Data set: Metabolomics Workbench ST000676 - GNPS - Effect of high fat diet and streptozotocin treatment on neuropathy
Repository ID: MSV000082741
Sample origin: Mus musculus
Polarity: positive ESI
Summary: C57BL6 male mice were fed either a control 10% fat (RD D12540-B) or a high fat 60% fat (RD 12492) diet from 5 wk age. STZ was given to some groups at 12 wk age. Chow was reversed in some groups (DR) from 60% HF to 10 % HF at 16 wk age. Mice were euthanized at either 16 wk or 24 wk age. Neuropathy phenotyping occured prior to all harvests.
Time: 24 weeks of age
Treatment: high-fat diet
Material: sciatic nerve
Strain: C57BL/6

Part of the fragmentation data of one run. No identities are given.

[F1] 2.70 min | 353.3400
above 50% of base peak: 308.296
20-50%: 336.326
5-20%: 74.100,123.118,191.187
below 5%: 59.063,69.073,83.088,97.103,109.104,127.088,137.132,149.130,157.106,181.124,202.916,230.951,270.121,275.272,295.204,317.288,318.244

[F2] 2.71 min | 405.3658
above 50% of base peak: 405.366
20-50%: 59.062
below 5%: 123.119,127.109,149.133,181.121,282.054,285.172,309.181,361.207,364.163,364.190,370.253,370.384,387.282,387.369

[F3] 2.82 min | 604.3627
above 50% of base peak: 604.365
5-20%: 74.098,325.271,326.274,531.278
below 5%: 73.078,88.113,119.085,215.132,263.124,291.166,390.291,397.204,411.179,441.316,441.338,455.350,463.386,517.310,544.202,559.305,587.407

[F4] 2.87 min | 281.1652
above 50% of base peak: 149.022,150.027,151.028
20-50%: 281.163
5-20%: 206.091,207.092
below 5%: 65.042,94.038,121.028,122.031,123.034,203.050,205.089

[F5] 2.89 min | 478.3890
above 50% of base peak: 88.113,478.386
below 5%: 59.063,443.344

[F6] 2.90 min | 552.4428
above 50% of base peak: 552.443
20-50%: 476.233,494.239,494.370
5-20%: 59.064,89.063,149.035,177.109,184.069,236.959,327.272,433.252,476.208,494.218,494.332,504.294,510.362
below 5%: 88.111,119.088,511.165,511.296,535.281

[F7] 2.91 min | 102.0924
above 50% of base peak: 60.047,102.092
5-20%: 60.084
below 5%: 58.067,84.081

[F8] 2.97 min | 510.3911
above 50% of base peak: 510.387
20-50%: 449.240
5-20%: 184.074
below 5%: 104.108,124.937,124.998,133.089,167.979,283.174,467.247,467.269,492.349,493.412

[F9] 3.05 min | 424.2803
above 50% of base peak: 239.151,323.224,407.353
20-50%: 237.144,308.285
5-20%: 97.000,266.148,266.160,301.297,333.177,357.278,364.243,383.277,389.340,407.295,422.270
below 5%: 59.063,70.071,89.056,115.075,133.090,407.283

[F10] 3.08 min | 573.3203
above 50% of base peak: 573.324
20-50%: 161.132
5-20%: 119.088,133.100
below 5%: 89.118,133.068,175.109,262.305,263.127,295.125,307.105,397.198,411.180,439.247,453.213,510.280,512.871,513.155,513.196,513.230,538.431,556.433

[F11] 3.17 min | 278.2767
above 50% of base peak: 149.022
5-20%: 158.011,205.088
below 5%: 65.040,93.036,98.977,121.031,195.063,201.050,218.031,218.066,237.125,243.095,243.121,260.156,261.141,261.242

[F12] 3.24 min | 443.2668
above 50% of base peak: 323.225,443.263
20-50%: 309.209,383.245
below 5%: 324.227,341.234

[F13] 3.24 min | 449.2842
above 50% of base peak: 367.280
20-50%: 59.063,389.262,449.289
5-20%: 104.992,315.226
below 5%: 117.011,137.017,147.024,149.027,213.001,243.020,307.258,387.152,389.224,393.081,408.295,414.319,431.262,432.341

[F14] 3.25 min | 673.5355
above 50% of base peak: 329.242,673.533
5-20%: 367.282,389.265
below 5%: 315.222,613.496

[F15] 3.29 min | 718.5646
above 50% of base peak: 603.535
5-20%: 184.067,391.295,577.525,658.369,701.498
below 5%: 135.116,265.249,367.268,434.263,440.322,658.501,660.297,660.430

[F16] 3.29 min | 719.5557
above 50% of base peak: 719.554
20-50%: 413.268
5-20%: 329.242,604.538
below 5%: 184.069,329.176,392.276,393.290,441.260,599.152,604.578,659.265,659.292,673.371,675.468,675.497,675.517,677.293,702.481,702.524,717.250

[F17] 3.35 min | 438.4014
above 50% of base peak: 169.026,421.270
20-50%: 438.405
5-20%: 112.999,155.118
below 5%: 172.145,253.253,378.133,393.290,397.286,421.345

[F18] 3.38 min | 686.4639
above 50% of base peak: 391.284
20-50%: 149.024,279.159,686.456
5-20%: 167.033,205.087,408.309
below 5%: 113.134,221.172,250.177,261.153,266.177,296.190,301.136,431.091,626.321,669.443

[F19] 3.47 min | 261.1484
above 50% of base peak: 98.976
20-50%: 140.001,141.009,159.034,244.127
5-20%: 99.977,158.997,160.001,179.082,201.051,244.199
below 5%: 160.033

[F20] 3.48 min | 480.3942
above 50% of base peak: 480.391
20-50%: 88.114,339.287
5-20%: 89.117,167.994,308.330,326.339,462.263,462.323
below 5%: 89.072,90.093,90.119,239.152,268.191,308.353,339.309,420.083,462.300,462.358,463.128,463.376,463.400

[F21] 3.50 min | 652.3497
above 50% of base peak: 652.354
5-20%: 88.113
below 5%: 261.111,262.174,548.283,554.323,588.450,592.239,592.255,592.308,596.280,635.292,635.373,635.440,650.273

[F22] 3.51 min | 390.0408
above 50% of base peak: 355.313
20-50%: 149.021,223.212,349.053,355.280,373.308
5-20%: 88.113,91.052,97.068,101.054,111.094,223.197,355.076,372.312,373.217,373.360
below 5%: 280.161

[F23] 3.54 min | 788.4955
above 50% of base peak: 603.532
20-50%: 184.073
5-20%: 786.027
below 5%: 59.063,339.303,397.298,398.286,398.313,771.553

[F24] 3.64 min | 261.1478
above 50% of base peak: 98.976,140.002
20-50%: 99.980,159.031,160.004,160.035,201.021,201.061,226.144
5-20%: 119.086,141.002,141.049,158.996,200.016,200.061,226.189,242.982,243.133,244.129,244.161
below 5%: 55.058,159.047

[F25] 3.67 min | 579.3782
above 50% of base peak: 301.141
below 5%: 59.063,184.072

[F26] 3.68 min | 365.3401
above 50% of base peak: 109.103
20-50%: 320.290,320.310
5-20%: 59.063,67.056,86.072,88.113,99.068,137.130,205.086,244.908,264.133
below 5%: 60.083,85.101,88.120,123.113,123.123,149.023,279.085,279.151,323.217

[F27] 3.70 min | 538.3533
above 50% of base peak: 387.250,480.256
20-50%: 119.086,177.093,281.048,371.263,397.353,404.309,521.320,521.342,521.535
5-20%: 133.059,193.158,237.175,237.201,253.178,253.185,323.253,478.213,521.108,521.137,521.296

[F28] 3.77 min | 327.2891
above 50% of base peak: 98.986,251.003,309.282
20-50%: 152.067,174.991,215.032,233.040,251.046,309.180
5-20%: 59.062,77.041,109.106,153.070,155.080,175.015,215.022,229.105,239.229,239.251,286.171,295.231,310.220

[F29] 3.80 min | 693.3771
above 50% of base peak: 693.375
5-20%: 413.271,414.270,415.273,578.521
below 5%: 59.062,301.141,302.145,303.146

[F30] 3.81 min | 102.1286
above 50% of base peak: 60.047,102.127
5-20%: 60.083
below 5%: 58.068,74.097,84.082

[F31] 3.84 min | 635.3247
above 50% of base peak: 635.328
5-20%: 523.203,579.264,618.420
below 5%: 133.083,163.114,177.110,219.174,250.175,271.202,279.119,291.228,335.180,361.092,467.129,467.161,501.274,523.238,575.276,575.320,600.448,617.791

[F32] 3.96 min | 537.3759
above 50% of base peak: 385.294,403.306,537.373
5-20%: 129.054,147.064,281.056,282.046,477.346,504.101
below 5%: 69.037,88.114,109.097,239.238,327.971,341.015,367.275,385.331,403.272,413.264,442.132,484.412,520.131

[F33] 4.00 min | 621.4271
above 50% of base peak: 621.421
5-20%: 184.075,526.206
below 5%: 59.062,231.059,262.978,413.268,429.237,491.375,509.180,515.309,538.264,558.834,561.159,561.263,577.322,586.467,603.446

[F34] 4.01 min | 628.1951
above 50% of base peak: 355.070,371.099,628.193
20-50%: 223.061,445.117
5-20%: 171.081,207.032,267.002,281.051,297.080,341.018,414.274,429.092,517.246,583.407,593.159,611.301
below 5%: 73.046,238.144,241.069,429.073,611.426

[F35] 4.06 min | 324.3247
above 50% of base peak: 149.023,324.326
20-50%: 279.159
5-20%: 205.085
below 5%: 57.071,59.064,86.098,88.114,121.027,201.051,223.108,241.129,271.162,278.289,279.095,282.181,289.167,306.215,307.183,307.203,307.223,307.257

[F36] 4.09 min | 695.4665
above 50% of base peak: 695.470
20-50%: 219.173
5-20%: 580.527,580.546,622.367,678.449
below 5%: 59.062,203.147,242.118,266.989,269.093,413.253,416.280,417.276,489.169,571.876,575.499,597.485,635.210,678.327,678.417,678.482

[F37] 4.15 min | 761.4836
above 50% of base peak: 219.174,761.483
5-20%: 744.459
below 5%: 179.106,184.072,203.142,576.271,632.329,688.396

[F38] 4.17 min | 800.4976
above 50% of base peak: 800.494
20-50%: 392.287
5-20%: 149.023,391.283,393.290
below 5%: 59.062,102.128,150.027,167.034,168.037,262.157,279.155,280.162,409.271,409.330,410.284,410.302,410.328,413.263,414.264,627.514,685.635

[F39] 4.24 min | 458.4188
above 50% of base peak: 88.113,458.416
5-20%: 391.355,398.303,398.336,423.389,441.324,441.371
below 5%: 153.014,173.042,285.163,315.175,397.303,398.264,409.343,416.354,423.313,423.334,423.359,441.342,441.409,456.876

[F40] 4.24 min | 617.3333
above 50% of base peak: 617.336
20-50%: 244.995,355.105,451.168,507.228
5-20%: 199.034,561.279
below 5%: 59.064,151.112,245.023,301.058,301.070,301.134,338.976,339.289,355.131,395.100,411.166,557.250,558.154,573.260,600.402

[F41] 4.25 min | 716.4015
above 50% of base peak: 699.379,716.400
20-50%: 565.297,601.522
5-20%: 119.084,417.223,431.238,563.280
below 5%: 133.071,184.075,271.136,285.172,392.283,395.213,413.229,438.347,497.193,539.285,579.290,609.271,656.347,699.493

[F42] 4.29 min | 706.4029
above 50% of base peak: 706.398
5-20%: 88.112,184.073
below 5%: 301.136,302.141,311.249,316.187,339.282,413.264,413.281,428.290,547.468,591.524,591.566,646.204,646.302,671.480,689.468

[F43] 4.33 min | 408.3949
above 50% of base peak: 149.023,391.284
5-20%: 167.033,279.159,408.392
below 5%: 57.072,71.087,113.133,121.028,261.148,391.366

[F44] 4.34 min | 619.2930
above 50% of base peak: 619.294
5-20%: 589.284
below 5%: 117.010,361.164,417.224,507.167,533.220,560.312,563.237

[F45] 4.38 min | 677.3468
above 50% of base peak: 677.341
below 5%: 59.064,104.108,174.130,286.168,286.983,287.141,309.274,413.269,420.283,520.855,579.540,617.089,617.099,617.196,617.260,617.322,619.297,619.389,633.200,659.178,660.536

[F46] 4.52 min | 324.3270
above 50% of base peak: 324.326
20-50%: 149.024,279.159
5-20%: 205.085
below 5%: 86.098,115.074,121.029,279.094,289.192,307.175,307.264

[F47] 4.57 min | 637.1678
above 50% of base peak: 581.105,637.165
5-20%: 479.083
below 5%: 164.958,301.125,315.063,328.980,417.082,517.238,525.178,581.242,620.296,621.299

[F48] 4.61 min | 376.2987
above 50% of base peak: 376.296
20-50%: 341.304,359.315
5-20%: 133.102,256.967,267.275,341.216,341.261,359.170
below 5%: 57.073,85.100,95.089,121.094,144.924,173.130,256.952,267.260,341.193,341.335

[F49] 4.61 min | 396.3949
above 50% of base peak: 59.062,396.397
5-20%: 338.350,351.337,379.351
below 5%: 60.048,97.094,118.084,118.121,133.099,295.184,338.340,379.371

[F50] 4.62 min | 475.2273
above 50% of base peak: 419.165,475.227
20-50%: 418.161
5-20%: 147.019,363.103,417.158
below 5%: 117.009,147.116,148.023,149.026,165.032,166.032,210.993,223.050,229.002,271.205,279.117,306.039,307.037,335.177,361.102,362.101

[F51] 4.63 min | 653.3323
above 50% of base peak: 653.342
5-20%: 413.273,447.163,510.196,622.303,622.328
below 5%: 219.170,353.184,391.108,413.253,417.156,591.246,597.076,608.327,621.321,643.284,643.304

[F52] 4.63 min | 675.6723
above 50% of base peak: 184.072,338.342,577.530
20-50%: 185.078,397.298
5-20%: 186.081,285.158,285.240,295.226,321.322,397.312,577.498,577.511,640.487,643.493,658.509,658.562
below 5%: 186.068,327.261

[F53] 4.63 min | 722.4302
above 50% of base peak: 722.429
20-50%: 102.129
5-20%: 621.307
below 5%: 101.108,509.184,565.250,720.124

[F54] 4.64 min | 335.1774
above 50% of base peak: 335.177
20-50%: 271.206
5-20%: 149.022,243.176,283.139
below 5%: 159.080,187.114,193.042,205.040,213.172,215.133,215.144,231.178,241.158,256.967,265.137,269.193,277.133,279.109,279.124,300.229,305.161

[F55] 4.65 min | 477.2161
above 50% of base peak: 335.179,417.160
20-50%: 279.115,361.097
5-20%: 215.143,223.052,271.205,305.033,477.215
below 5%: 57.072,147.020,147.115,159.080,193.042,205.039,213.164,241.064,243.175,281.131,287.025,297.127,343.087

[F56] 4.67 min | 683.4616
above 50% of base peak: 623.317
20-50%: 622.310,683.455
5-20%: 510.188,511.191,566.251,567.254
below 5%: 59.063,223.052,271.207,272.208,273.210,279.113,280.121,335.175,336.181,337.182,454.127,455.129,509.181,621.313,624.323

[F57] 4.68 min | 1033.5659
above 50% of base peak: 643.292,1033.568
20-50%: 413.267

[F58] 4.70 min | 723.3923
above 50% of base peak: 622.313
20-50%: 102.129,621.309
5-20%: 103.131,510.190
below 5%: 103.088,509.184,565.243,566.252,721.112

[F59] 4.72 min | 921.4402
above 50% of base peak: 643.292,921.445
5-20%: 301.141

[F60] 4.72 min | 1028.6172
above 50% of base peak: 621.310
20-50%: 638.336
5-20%: 565.245,1028.615
below 5%: 391.285,509.180

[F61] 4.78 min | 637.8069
above 50% of base peak: 621.309
20-50%: 509.184,565.247
5-20%: 271.206,279.115,335.178,453.123
below 5%: 215.143,223.052,241.195,243.175,397.059,433.155,619.330

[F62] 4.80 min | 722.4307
above 50% of base peak: 621.309,722.424
20-50%: 102.129
5-20%: 509.184
below 5%: 101.108,335.177,433.152,453.121,565.246,720.122

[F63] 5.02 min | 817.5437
above 50% of base peak: 817.547
20-50%: 219.174,688.393
5-20%: 179.107,470.231,526.295,582.357,632.331,744.459,800.524
below 5%: 163.113,235.169,308.122,346.182,364.187,576.272
